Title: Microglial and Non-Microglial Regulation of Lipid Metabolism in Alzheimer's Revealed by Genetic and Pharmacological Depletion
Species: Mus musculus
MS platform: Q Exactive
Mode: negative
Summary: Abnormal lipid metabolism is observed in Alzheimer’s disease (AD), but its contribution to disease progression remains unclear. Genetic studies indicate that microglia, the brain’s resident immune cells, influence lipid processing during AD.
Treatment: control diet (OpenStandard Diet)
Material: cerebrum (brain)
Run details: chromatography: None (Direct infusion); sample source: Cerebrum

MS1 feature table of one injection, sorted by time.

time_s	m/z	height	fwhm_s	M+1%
4	788.941	2.2e4	5	-
4	845.644	2.1e4	8	-
4	817.532	1.9e4	7	-
4	552.191	1.5e4	11	-
5	770.934	2.2e4	5	-
5	970.918	2.2e4	6	-
5	670.941	2.0e4	5	-
5	934.939	1.9e4	8	-
5	674.948	1.9e4	2	-
5	868.560	1.8e4	6	-
5	580.279	1.8e4	10	-
5	744.552	1.8e4	6	-
5	855.934	1.7e4	6	-
5	863.655	1.7e4	5	-
5	936.918	1.6e4	6	-
5	552.271	1.5e4	8	-
5	681.355	1.7e4	8	-
5	617.354	1.6e4	9	-
6	724.430	2.2e4	6	-
6	776.556	1.8e4	7	-
6	571.109	1.6e4	5	-
6	625.292	1.4e4	8	-
6	638.951	1.4e4	6	-
6	624.299	1.9e4	7	-
6	738.504	1.8e4	5	-
6	804.385	1.7e4	7	-
6	603.270	1.7e4	4	-
6	714.369	1.7e4	13	-
6	844.944	1.5e4	4	-
6	993.924	1.4e4	3	-
6	861.639	1.4e4	4	-
7	769.390	2.0e4	7	-
7	850.521	1.9e4	37	-
7	723.494	1.7e4	12	-
7	604.965	1.4e4	7	-
7	740.425	1.6e4	20	-
8	751.544	1.5e4	8	-
8	794.509	1.5e4	6	-
8	570.363	1.4e4	14	-
8	910.550	1.3e4	13	-
8	917.536	1.0e4	12	-
8	891.641	1.6e4	10	-
8	833.551	1.6e4	10	-
8	602.363	1.5e4	3	-
8	771.529	1.4e4	5	-
8	737.490	1.1e4	9	-
9	901.542	2.1e4	9	-
9	859.930	1.6e4	7	-
9	660.405	1.1e4	5	-
9	958.789	1.0e4	10	-
9	766.567	8.8e3	3	-
10	902.545	9.2e3	5	-
10	838.536	8.4e3	3	-
11	773.567	1.1e4	5	-
11	593.128	1.0e4	4	-
11	617.489	8.8e3	6	-
11	698.409	1.4e4	8	-
11	604.252	1.1e4	7	-
12	573.290	1.1e4	13	-
12	894.941	1.1e4	7	-
12	568.968	1.1e4	7	-
12	559.447	9.4e3	20	-
12	774.934	9.4e3	4	-
12	808.510	9.2e3	15	-
12	848.635	8.8e3	5	-
12	724.265	1.0e4	8	-
12	562.357	9.7e3	3	-
12	938.830	9.2e3	15	-
12	996.972	8.5e3	3	-
13	866.517	1.0e4	21	-
13	598.358	1.0e4	7	-
13	650.401	8.3e3	16	-
13	699.494	7.9e3	15	-
13	618.446	7.4e3	6	-
13	619.413	1.7e4	12	-
13	761.492	1.2e4	9	-
13	757.383	1.0e4	13	-
13	792.543	9.4e3	15	-
13	569.198	7.9e3	3	-
14	693.546	9.5e3	11	-
14	745.537	8.7e3	8	-
14	661.443	7.7e3	13	-
14	602.363	7.2e3	4	-
14	734.939	6.7e3	3	-
15	658.938	8.6e3	3	-
15	615.194	6.6e3	7	-
15	573.463	6.5e3	23	-
16	603.424	9.1e3	10	-
16	809.429	8.1e3	5	-
16	661.956	6.9e3	4	-
17	784.546	1.1e4	10	-
17	814.558	8.0e3	14	-
17	595.231	7.6e3	10	-
17	893.443	7.5e3	9	-
17	736.438	6.9e3	8	-
17	710.444	1.1e4	8	-
17	697.487	8.1e3	3	-
17	823.579	8.0e3	14	-
17	667.321	7.9e3	15	-
17	556.347	7.6e3	9	-
17	796.445	7.5e3	5	-
17	761.993	7.1e3	12	-
17	739.506	7.0e3	4	-
17	977.784	6.2e3	4	-
17	959.420	6.0e3	9	-
17	675.459	5.8e3	7	-
18	595.964	6.6e3	3	-
18	773.568	6.0e3	19	-
19	909.423	8.6e3	13	-
19	640.966	6.0e3	5	-
19	841.928	5.6e3	6	-
19	820.560	5.6e3	11	-
19	792.952	7.2e3	43	-
19	817.932	6.4e3	6	-
19	766.412	5.7e3	7	-
19	588.228	5.5e3	17	-
20	627.451	7.5e3	14	-
20	737.491	7.8e3	6	-
21	591.365	5.8e3	3	-
21	802.557	4.8e3	5	-
21	927.933	6.7e3	11	-
21	672.343	6.1e3	44	-
21	728.557	6.0e3	11	-
21	842.528	6.0e3	5	-
21	725.257	5.9e3	7	-
21	841.532	5.6e3	7	-
21	771.529	5.4e3	5	-
21	765.525	4.9e3	4	-
21	695.360	4.9e3	5	-
21	739.001	4.7e3	5	-
21	892.946	4.2e3	5	-
22	663.385	7.9e3	8	-
22	787.852	6.8e3	66	-
22	894.941	6.4e3	7	-
22	886.920	6.1e3	6	-
22	603.270	6.0e3	5	-
22	863.608	5.4e3	12	-
22	647.347	5.0e3	5	-
22	681.355	4.9e3	6	-
22	558.435	4.9e3	4	-
22	724.964	4.5e3	6	-
23	749.492	8.7e3	9	-
23	577.349	6.6e3	62	-
23	760.439	5.7e3	6	-
23	703.473	4.1e3	3	-
23	724.448	5.9e3	8	-
23	719.467	5.3e3	4	-
23	800.541	3.9e3	14	-
24	652.344	5.4e3	7	-
24	864.566	5.3e3	7	-
24	774.937	5.2e3	6	-
24	741.428	4.8e3	4	-
24	692.411	6.3e3	64	-
24	609.319	4.5e3	4	-
26	727.545	5.2e3	5	-
26	577.453	5.1e3	3	-
26	813.544	4.0e3	6	-
26	602.363	7.8e3	21	-
26	797.529	5.5e3	9	-
26	611.959	5.3e3	9	-
26	577.439	5.1e3	6	-
26	708.954	5.1e3	14	-
26	623.335	4.6e3	3	-
27	845.563	4.5e3	8	-
27	663.424	4.0e3	4	-
27	660.551	5.9e3	4	-
27	608.316	4.4e3	6	-
28	736.438	6.5e3	4	-
28	843.431	5.5e3	4	-
28	892.531	4.6e3	10	-
29	759.615	4.4e3	4	-
29	653.306	5.5e3	14	-
30	552.271	4.8e3	12	-
30	776.558	4.6e3	7	-
30	758.530	4.4e3	4	-
31	836.942	5.3e3	17	-
31	673.552	4.8e3	8	-
31	674.949	5.3e3	3	-
31	859.427	5.1e3	9	-
31	870.924	3.9e3	4	-
32	562.357	5.2e3	12	-
32	563.424	4.5e3	6	-
32	585.398	4.1e3	5	-
33	581.422	8.7e3	55	-
33	924.930	5.0e3	8	-
33	804.386	5.0e3	7	-
33	558.963	4.7e3	4	-
33	740.959	4.6e3	10	-
33	770.934	4.6e3	13	-
33	661.956	4.2e3	4	-
33	667.298	4.1e3	6	-
33	748.985	4.9e3	4	-
33	850.927	4.7e3	8	-
34	625.292	6.3e3	8	-
34	658.957	5.6e3	13	-
34	867.521	5.4e3	9	-
34	741.428	5.3e3	16	-
34	728.631	5.1e3	4	-
34	658.939	5.0e3	4	-
34	788.391	6.4e3	27	-
